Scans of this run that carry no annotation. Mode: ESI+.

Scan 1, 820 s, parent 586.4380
(586.4362 1.00)
(530.3856 0.63)
(474.3181 0.48)
(475.3308 0.38)
(362.1961 0.26)
(306.1298 0.25)
(418.2350 0.22)
(531.3712 0.19)
(532.3848 0.16)
(307.1260 0.14)
(418.2784 0.14)
(583.3006 0.14)
(80.9447 0.13)
(419.2681 0.13)

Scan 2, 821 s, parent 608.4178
(608.4185 1.00)
(149.1268 0.05)
(310.8447 0.05)
(385.8060 0.05)
(355.0761 0.04)
(588.0428 0.04)
(371.1121 0.03)
(161.1335 0.03)
(285.0047 0.03)
(355.0166 0.03)
(544.3966 0.03)
(170.0289 0.03)
(577.7802 0.03)
(196.8653 0.03)

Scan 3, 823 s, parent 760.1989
(299.0605 1.00)
(225.0410 0.96)
(355.0686 0.78)
(285.0069 0.65)
(359.0238 0.52)
(371.0987 0.45)
(223.0622 0.43)
(373.0960 0.35)
(372.1032 0.33)
(281.0498 0.31)
(760.2011 0.30)
(266.9987 0.26)
(344.9691 0.25)
(297.0829 0.23)

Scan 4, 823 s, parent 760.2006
(760.2038 1.00)
(371.1022 0.91)
(223.0613 0.88)
(299.0609 0.72)
(355.0706 0.63)
(372.1078 0.39)
(225.0431 0.38)
(356.0649 0.32)
(429.0894 0.32)
(359.0309 0.26)
(226.0406 0.24)
(285.0076 0.23)
(281.0509 0.21)
(445.1245 0.20)

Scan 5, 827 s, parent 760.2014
(371.1020 1.00)
(299.0615 0.55)
(225.0436 0.53)
(760.2012 0.51)
(372.0968 0.39)
(223.0625 0.38)
(355.0741 0.34)
(285.0104 0.32)
(356.0682 0.28)
(591.4874 0.26)
(267.0001 0.24)
(429.0870 0.23)
(300.0615 0.18)
(373.0964 0.18)

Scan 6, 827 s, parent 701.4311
(645.3693 1.00)
(646.3865 0.25)
(371.0991 0.17)
(355.0669 0.14)
(223.0635 0.10)
(299.0624 0.09)
(225.0379 0.08)
(647.3706 0.08)
(285.0120 0.07)
(373.1007 0.06)
(359.0257 0.05)
(228.0370 0.05)
(266.9956 0.04)
(234.1675 0.04)

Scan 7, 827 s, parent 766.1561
(766.1589 1.00)
(225.0412 0.51)
(299.0641 0.40)
(357.0678 0.26)
(226.0412 0.26)
(373.1014 0.25)
(762.1997 0.22)
(763.1904 0.21)
(267.0007 0.18)
(300.0638 0.17)
(372.0964 0.16)
(355.0684 0.16)
(101.0685 0.15)
(223.0617 0.15)

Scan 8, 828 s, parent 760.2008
(371.1003 1.00)
(299.0612 0.77)
(225.0419 0.54)
(760.2037 0.47)
(223.0633 0.46)
(355.0699 0.46)
(372.1011 0.29)
(285.0067 0.24)
(429.0897 0.22)
(297.0809 0.22)
(373.0888 0.18)
(283.0292 0.18)
(300.0642 0.18)
(359.0265 0.18)

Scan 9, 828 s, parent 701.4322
(645.3697 1.00)
(646.3701 0.36)
(371.1003 0.34)
(299.0603 0.34)
(355.0693 0.23)
(285.0088 0.20)
(225.0410 0.20)
(445.1200 0.15)
(223.0643 0.14)
(372.1000 0.12)
(266.9979 0.11)
(297.0846 0.10)
(359.0271 0.09)
(373.0954 0.09)

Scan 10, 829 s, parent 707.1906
(705.1918 1.00)
(707.1866 0.44)
(647.3724 0.05)
(357.0776 0.04)
(359.0644 0.04)
(356.0699 0.03)
(371.0909 0.03)
(373.0941 0.03)
(300.0641 0.03)
(375.1015 0.03)
(447.1314 0.03)
(299.0744 0.03)
(433.0859 0.02)
(286.0132 0.02)

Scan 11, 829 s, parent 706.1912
(706.1923 1.00)
(225.0415 0.21)
(358.0663 0.18)
(227.0427 0.18)
(357.0660 0.16)
(301.0594 0.16)
(223.0635 0.15)
(373.1006 0.14)
(355.0685 0.13)
(356.0772 0.13)
(646.3696 0.13)
(300.0656 0.12)
(267.0055 0.10)
(299.0577 0.10)

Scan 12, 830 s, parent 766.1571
(766.1589 1.00)
(225.0425 0.24)
(285.0125 0.21)
(373.1062 0.21)
(705.1767 0.20)
(223.0583 0.20)
(707.1945 0.16)
(706.2069 0.15)
(371.0984 0.15)
(355.0709 0.14)
(447.1319 0.13)
(358.0636 0.13)
(374.1125 0.12)
(372.1015 0.11)

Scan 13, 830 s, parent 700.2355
(371.0999 1.00)
(355.0700 0.51)
(445.1206 0.44)
(299.0607 0.43)
(372.1016 0.38)
(297.0828 0.27)
(285.0107 0.26)
(223.0659 0.26)
(225.0423 0.25)
(373.0951 0.21)
(447.1172 0.17)
(359.0282 0.15)
(645.3682 0.15)
(429.0888 0.13)

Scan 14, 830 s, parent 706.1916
(706.1890 1.00)
(225.0444 0.24)
(372.1015 0.21)
(299.0617 0.17)
(373.0966 0.17)
(355.0672 0.14)
(300.0611 0.14)
(647.3739 0.13)
(374.1003 0.13)
(371.1042 0.13)
(360.0270 0.11)
(301.0619 0.10)
(285.0201 0.09)
(287.0135 0.09)

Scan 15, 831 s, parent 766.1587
(766.1620 1.00)
(301.0584 0.32)
(371.1033 0.32)
(299.0528 0.21)
(373.0950 0.21)
(447.1226 0.20)
(705.1828 0.19)
(223.0616 0.18)
(431.0911 0.17)
(300.0616 0.17)
(357.0594 0.15)
(285.0180 0.14)
(226.0437 0.14)
(225.0414 0.13)

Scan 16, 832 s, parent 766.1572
(766.1591 1.00)
(225.0450 0.52)
(372.0999 0.37)
(373.1024 0.18)
(299.0637 0.17)
(357.0725 0.16)
(223.0645 0.16)
(355.0685 0.15)
(356.0743 0.14)
(207.0328 0.14)
(283.0285 0.12)
(224.0630 0.10)
(281.0459 0.10)
(285.0200 0.10)

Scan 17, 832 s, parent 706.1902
(706.1898 1.00)
(362.0213 0.67)
(300.0750 0.65)
(374.0980 0.57)
(137.0751 0.54)
(226.0483 0.51)
(372.1200 0.47)
(285.0034 0.46)
(447.1202 0.41)
(147.0631 0.39)
(432.0856 0.39)
(491.1574 0.39)
(168.0411 0.37)
(491.9363 0.37)

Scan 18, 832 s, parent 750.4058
(709.3802 1.00)
(711.3755 0.40)
(710.3916 0.35)
(693.3577 0.25)
(712.3796 0.23)
(471.1501 0.13)
(191.1351 0.11)
(332.1526 0.10)
(331.1342 0.10)
(653.3238 0.09)
(333.0637 0.09)
(695.3474 0.08)
(431.1175 0.07)
(219.1004 0.07)

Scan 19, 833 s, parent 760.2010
(371.1006 1.00)
(355.0687 0.84)
(299.0614 0.61)
(225.0423 0.60)
(223.0625 0.54)
(285.0088 0.49)
(356.0722 0.29)
(300.0613 0.27)
(372.1007 0.23)
(281.0519 0.23)
(266.9974 0.23)
(373.0998 0.19)
(227.0268 0.18)
(224.0637 0.16)

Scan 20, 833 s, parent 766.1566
(766.1587 1.00)
(299.0584 0.29)
(301.0583 0.25)
(225.0386 0.24)
(356.0646 0.21)
(371.1022 0.13)
(372.1070 0.12)
(226.0466 0.12)
(373.0987 0.12)
(287.0057 0.10)
(374.0960 0.10)
(224.0665 0.09)
(355.0710 0.08)
(227.0362 0.07)

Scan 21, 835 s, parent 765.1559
(765.1562 1.00)
(223.0670 0.13)
(299.0576 0.13)
(225.0447 0.13)
(301.0587 0.13)
(373.1003 0.13)
(285.0139 0.12)
(372.1006 0.12)
(371.1008 0.11)
(763.4874 0.10)
(373.1274 0.09)
(297.0807 0.08)
(355.0746 0.08)
(745.4811 0.08)

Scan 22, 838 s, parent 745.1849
(745.1804 1.00)
(225.0428 0.44)
(227.0368 0.25)
(693.3438 0.19)
(168.0388 0.18)
(268.9944 0.13)
(300.0615 0.13)
(358.0664 0.12)
(285.0079 0.12)
(285.1305 0.11)
(373.0704 0.11)
(417.2053 0.11)
(364.2358 0.11)
(372.2445 0.11)

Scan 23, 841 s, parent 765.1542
(765.1556 1.00)
(355.0690 0.15)
(168.0517 0.13)
(226.0508 0.12)
(327.9835 0.12)
(693.5589 0.12)
(763.5168 0.12)
(81.0316 0.11)
(197.0148 0.11)
(163.1447 0.10)
(167.0096 0.09)
(225.0467 0.09)
(285.0200 0.09)
(505.1121 0.09)

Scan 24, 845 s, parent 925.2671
(355.0674 1.00)
(371.0999 0.85)
(922.0098 0.70)
(299.0615 0.68)
(445.1188 0.60)
(285.0110 0.47)
(356.0677 0.45)
(359.0283 0.43)
(372.1005 0.32)
(223.0606 0.29)
(225.0424 0.22)
(429.0843 0.22)
(266.9968 0.22)
(357.0674 0.21)

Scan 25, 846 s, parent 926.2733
(922.0102 1.00)
(371.1061 0.41)
(247.9303 0.39)
(923.0162 0.38)
(299.0599 0.33)
(225.0388 0.31)
(245.9339 0.30)
(300.0594 0.30)
(924.0065 0.22)
(355.0677 0.20)
(223.0594 0.19)
(167.0530 0.17)
(372.0922 0.16)
(710.7783 0.16)

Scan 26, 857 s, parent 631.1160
(631.1123 1.00)
(560.5190 0.18)
(465.5665 0.08)
(170.9313 0.08)
(241.0967 0.08)
(295.8971 0.08)
(346.0095 0.07)
(372.1004 0.07)
(562.9909 0.07)
(370.7872 0.07)
(317.8788 0.06)
(559.5038 0.06)
(415.0351 0.06)
(519.2436 0.06)

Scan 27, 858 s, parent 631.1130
(631.1115 1.00)
(355.0682 0.17)
(356.0760 0.07)
(610.1820 0.06)
(347.9727 0.05)
(418.9963 0.05)
(218.9166 0.05)
(213.9787 0.05)
(87.9796 0.04)
(371.1083 0.04)
(453.8224 0.04)
(559.5206 0.04)
(540.8633 0.04)
(299.0685 0.04)

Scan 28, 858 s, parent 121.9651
(121.9654 1.00)
(95.0619 0.03)

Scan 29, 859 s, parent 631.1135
(631.1133 1.00)
(355.0684 0.10)
(628.7643 0.05)
(237.9768 0.05)
(295.8908 0.05)
(323.0201 0.05)
(397.1914 0.04)
(433.9215 0.04)
(584.8930 0.03)
(132.9870 0.03)
(240.0918 0.03)
(560.9905 0.03)
(317.1323 0.03)
(435.1529 0.03)

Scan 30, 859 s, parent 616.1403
(616.1398 1.00)
(357.0671 0.65)
(613.1828 0.61)
(358.0681 0.54)
(356.0711 0.51)
(614.1846 0.34)
(285.0088 0.33)
(239.0949 0.26)
(287.0058 0.25)
(299.0630 0.23)
(420.9914 0.23)
(355.0691 0.21)
(241.0961 0.21)
(300.0596 0.20)

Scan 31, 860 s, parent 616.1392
(616.1397 1.00)
(357.0683 0.93)
(358.0686 0.91)
(613.1829 0.86)
(356.0691 0.55)
(287.0089 0.37)
(614.1762 0.37)
(300.0589 0.34)
(359.0636 0.31)
(302.0573 0.29)
(299.0622 0.28)
(239.0955 0.28)
(301.0582 0.27)
(149.0433 0.26)

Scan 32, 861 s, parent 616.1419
(613.1835 1.00)
(357.0659 0.95)
(358.0665 0.66)
(614.1819 0.52)
(616.1396 0.49)
(356.0684 0.39)
(240.0977 0.31)
(301.0622 0.26)
(359.0636 0.26)
(287.0022 0.24)
(241.0921 0.24)
(299.0609 0.22)
(300.0616 0.22)
(580.1227 0.19)

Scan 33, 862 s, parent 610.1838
(355.0695 1.00)
(299.0615 0.50)
(610.1848 0.45)
(239.0942 0.42)
(356.0692 0.35)
(285.0086 0.33)
(149.0439 0.20)
(357.0673 0.20)
(266.9966 0.16)
(167.0536 0.15)
(268.9791 0.12)
(344.9787 0.12)
(281.0524 0.12)
(300.0591 0.12)

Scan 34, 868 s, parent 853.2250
(853.2283 1.00)
(371.1023 0.09)
(373.0993 0.06)
(372.0942 0.05)
(446.1227 0.05)
(358.0694 0.03)
(209.0125 0.03)
(301.0543 0.03)
(357.0734 0.03)
(223.0718 0.02)
(227.0365 0.02)
(447.1155 0.02)
(505.1041 0.02)
(281.0529 0.02)

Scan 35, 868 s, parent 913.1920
(913.1962 1.00)
(910.2535 0.41)
(299.0605 0.33)
(854.2178 0.32)
(356.0655 0.28)
(853.2169 0.26)
(359.0168 0.24)
(373.1057 0.24)
(372.1059 0.23)
(355.0699 0.23)
(446.1031 0.21)
(225.0402 0.21)
(909.8726 0.19)
(911.2422 0.19)

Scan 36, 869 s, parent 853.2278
(853.2286 1.00)
(372.1049 0.13)
(371.0996 0.11)
(445.1184 0.08)
(373.0947 0.07)
(299.0627 0.06)
(355.0678 0.06)
(446.1249 0.05)
(225.0414 0.04)
(356.0700 0.03)
(429.0953 0.03)
(300.0626 0.02)
(431.0879 0.02)
(223.0613 0.02)

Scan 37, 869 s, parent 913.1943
(913.1934 1.00)
(299.0638 0.47)
(371.1037 0.42)
(355.0634 0.38)
(357.0695 0.34)
(225.0427 0.33)
(854.2271 0.30)
(372.0983 0.25)
(856.2667 0.25)
(356.0733 0.21)
(300.0609 0.18)
(853.2173 0.17)
(447.1169 0.16)
(855.2324 0.16)

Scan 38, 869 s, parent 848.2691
(371.0988 1.00)
(285.0081 0.66)
(299.0591 0.59)
(359.0289 0.54)
(355.0703 0.40)
(445.1204 0.35)
(225.0405 0.31)
(223.0623 0.28)
(429.0844 0.28)
(372.0976 0.27)
(281.0504 0.26)
(297.0853 0.24)
(373.1046 0.18)
(207.0317 0.17)

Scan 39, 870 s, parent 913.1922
(913.1898 1.00)
(371.0961 0.35)
(299.0571 0.34)
(853.2274 0.30)
(225.0465 0.30)
(301.0561 0.26)
(356.0663 0.25)
(357.0640 0.24)
(372.0972 0.24)
(223.0605 0.23)
(856.2278 0.23)
(178.9618 0.21)
(855.2384 0.18)
(910.2285 0.18)

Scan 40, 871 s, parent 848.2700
(371.1020 1.00)
(355.0703 0.51)
(445.1207 0.40)
(372.1005 0.38)
(285.0136 0.32)
(299.0618 0.31)
(225.0410 0.29)
(359.0292 0.28)
(446.1260 0.25)
(356.0712 0.25)
(223.0617 0.24)
(373.0975 0.20)
(430.0851 0.14)
(300.0669 0.14)

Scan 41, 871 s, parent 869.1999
(869.1926 1.00)
(865.6122 0.14)
(867.1107 0.11)
(158.9640 0.08)
(408.9462 0.08)
(410.9079 0.08)
(866.1154 0.08)
(395.8794 0.08)
(815.7932 0.08)
(384.9233 0.08)
(235.9606 0.07)
(817.9308 0.07)
(865.5260 0.07)
(218.9129 0.06)

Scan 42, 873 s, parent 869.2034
(869.2005 1.00)
(226.9528 0.12)
(865.6127 0.09)
(734.7929 0.08)
(865.6771 0.06)
(448.9468 0.05)
(866.5909 0.05)
(207.1021 0.05)
(577.7927 0.05)
(670.7274 0.05)
(303.9456 0.05)
(317.8749 0.05)
(824.8915 0.05)
(733.8584 0.05)

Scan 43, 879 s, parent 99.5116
(97.0095 1.00)
(88.0038 0.42)
(98.0069 0.38)
(89.0023 0.19)
(93.0019 0.12)
(87.0016 0.07)
(83.9933 0.06)
(74.9360 0.05)
(76.9348 0.02)

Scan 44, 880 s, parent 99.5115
(97.0087 1.00)
(88.0033 0.44)
(98.0062 0.34)
(89.0026 0.15)
(78.9978 0.07)
(92.9460 0.03)
(83.9966 0.02)
(79.9969 0.02)

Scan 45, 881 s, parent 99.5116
(97.0086 1.00)
(89.0014 0.26)
(98.0068 0.25)
(88.0045 0.24)
(78.9974 0.03)

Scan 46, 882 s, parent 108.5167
(96.0081 1.00)
(87.0046 0.90)
(97.0280 0.40)
(85.0069 0.28)
(77.9980 0.16)
(78.9968 0.16)
(99.9428 0.15)
(98.0127 0.11)
(97.0024 0.08)

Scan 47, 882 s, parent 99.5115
(97.0099 1.00)
(88.0056 0.46)
(98.0056 0.30)
(96.0081 0.22)
(87.0016 0.08)
(88.0242 0.08)
(90.0053 0.07)
(77.9980 0.07)
(83.9974 0.06)
(81.9614 0.05)
(97.0397 0.03)

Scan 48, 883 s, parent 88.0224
(77.9968 1.00)
(77.0011 0.85)
(85.0039 0.66)

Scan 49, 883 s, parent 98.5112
(87.0033 1.00)
(96.0074 0.52)
(97.0079 0.38)
(88.0231 0.12)
(88.0053 0.11)
(77.9966 0.05)
(86.9194 0.04)
(92.9483 0.04)
(90.9406 0.04)
(89.9405 0.04)

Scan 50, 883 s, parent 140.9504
(140.9512 1.00)
(98.9743 0.12)
(112.9633 0.11)
(128.9441 0.09)
(118.0144 0.08)
(131.9656 0.08)
(120.9577 0.07)
(88.9477 0.07)
(113.9449 0.07)
(131.9017 0.06)
(133.9291 0.06)
(119.9488 0.06)
(87.9464 0.06)
(88.9324 0.06)

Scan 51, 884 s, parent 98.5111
(87.0033 1.00)
(96.0081 0.73)
(97.0103 0.20)
(88.0045 0.17)
(77.9973 0.08)
(86.0070 0.06)
(87.1109 0.04)
(88.0233 0.04)
(86.9326 0.03)
(82.9977 0.03)
(90.9470 0.03)
(77.0006 0.03)
(90.0951 0.02)

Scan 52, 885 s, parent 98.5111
(96.0080 1.00)
(87.0031 0.77)
(97.0092 0.25)
(88.0031 0.09)
(90.9476 0.06)
(77.9975 0.06)
(86.0246 0.04)
(86.0101 0.03)
(82.9959 0.03)
(95.0105 0.02)

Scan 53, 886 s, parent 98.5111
(96.0084 1.00)
(87.0032 0.80)
(88.0032 0.12)
(95.0098 0.12)
(77.9994 0.09)
(97.0102 0.07)
(90.9463 0.05)
(88.0272 0.03)
(77.0006 0.03)
(79.0004 0.03)
(79.0594 0.02)
(89.9589 0.02)

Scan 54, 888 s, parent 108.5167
(87.0024 1.00)
(96.0072 0.86)
(95.0102 0.36)
(106.0327 0.18)
(77.9989 0.13)
(99.0104 0.09)
(86.0048 0.09)
(99.9467 0.08)
(105.0151 0.06)
(94.0095 0.06)
(87.0525 0.05)
(93.0141 0.05)
(97.0260 0.05)
(97.9847 0.04)

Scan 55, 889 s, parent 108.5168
(96.0078 1.00)
(87.0032 0.95)
(106.0332 0.18)
(86.0061 0.17)
(97.0277 0.16)
(95.0120 0.15)
(105.0123 0.10)
(99.0121 0.09)
(99.9460 0.06)
(98.0170 0.05)
(77.0012 0.04)
(86.9714 0.03)
(100.0126 0.03)
(96.9992 0.03)

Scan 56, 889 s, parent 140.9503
(140.9516 1.00)
(97.9727 0.15)
(98.9746 0.14)
(118.9398 0.13)
(119.9517 0.12)
(96.9719 0.11)
(114.9909 0.11)
(128.9633 0.09)
(133.9562 0.09)
(111.9470 0.08)
(117.9421 0.08)
(128.9479 0.08)
(107.9505 0.08)
(88.9314 0.07)

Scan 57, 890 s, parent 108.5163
(87.0036 1.00)
(96.0083 0.65)
(86.0047 0.16)
(95.0106 0.15)
(98.0141 0.10)
(77.9989 0.10)
(106.0321 0.07)
(97.0253 0.06)
(88.0248 0.05)
(105.0400 0.04)
(99.0113 0.04)
(86.9829 0.03)
(77.0014 0.03)
(89.1168 0.03)

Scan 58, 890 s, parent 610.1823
(355.0671 1.00)
(239.0984 0.60)
(356.0702 0.55)
(610.1871 0.48)
(285.0098 0.45)
(299.0607 0.25)
(240.0949 0.16)
(225.0443 0.15)
(357.0586 0.15)
(373.0418 0.15)
(548.2571 0.15)
(344.9721 0.14)
(418.9880 0.13)
(241.0867 0.13)

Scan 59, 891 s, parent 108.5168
(87.0027 1.00)
(96.0080 0.49)
(95.0104 0.18)
(86.0052 0.16)
(99.9453 0.08)
(106.0333 0.08)
(77.9992 0.07)
(93.1052 0.05)
(97.0273 0.05)
(98.0139 0.05)
(83.9999 0.04)
(96.9975 0.04)
(90.9462 0.03)
(103.9409 0.03)

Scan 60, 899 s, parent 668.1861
(429.0866 1.00)
(355.0689 0.47)
(430.0796 0.38)
(431.0858 0.30)
(360.0227 0.29)
(356.0615 0.27)
(299.0581 0.21)
(447.1066 0.17)
(359.0293 0.16)
(225.0546 0.13)
(586.1915 0.13)
(295.1137 0.12)
(361.9484 0.12)
(556.8727 0.12)

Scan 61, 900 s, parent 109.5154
(87.0036 1.00)
(96.0090 0.37)
(99.9478 0.20)
(90.9475 0.09)
(78.0012 0.08)
(86.0065 0.06)
(105.0165 0.06)
(97.0074 0.06)
(99.0122 0.05)
(81.9368 0.04)
(88.0028 0.04)
(100.9444 0.03)
(86.9240 0.03)
(107.0149 0.03)

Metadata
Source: Citrus sinensis
MS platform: maXis 4G
Study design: Leaf metabolomics of Valencia orange and Citron plants in relation to huanglongbing (HLB, citrus greening) infection. Healthy, symptomatic and asymptomatic infected leaves are compared in ethanol extracts.
Material: leaf
Strain: Valencia orange
Extract: ethanol
Title: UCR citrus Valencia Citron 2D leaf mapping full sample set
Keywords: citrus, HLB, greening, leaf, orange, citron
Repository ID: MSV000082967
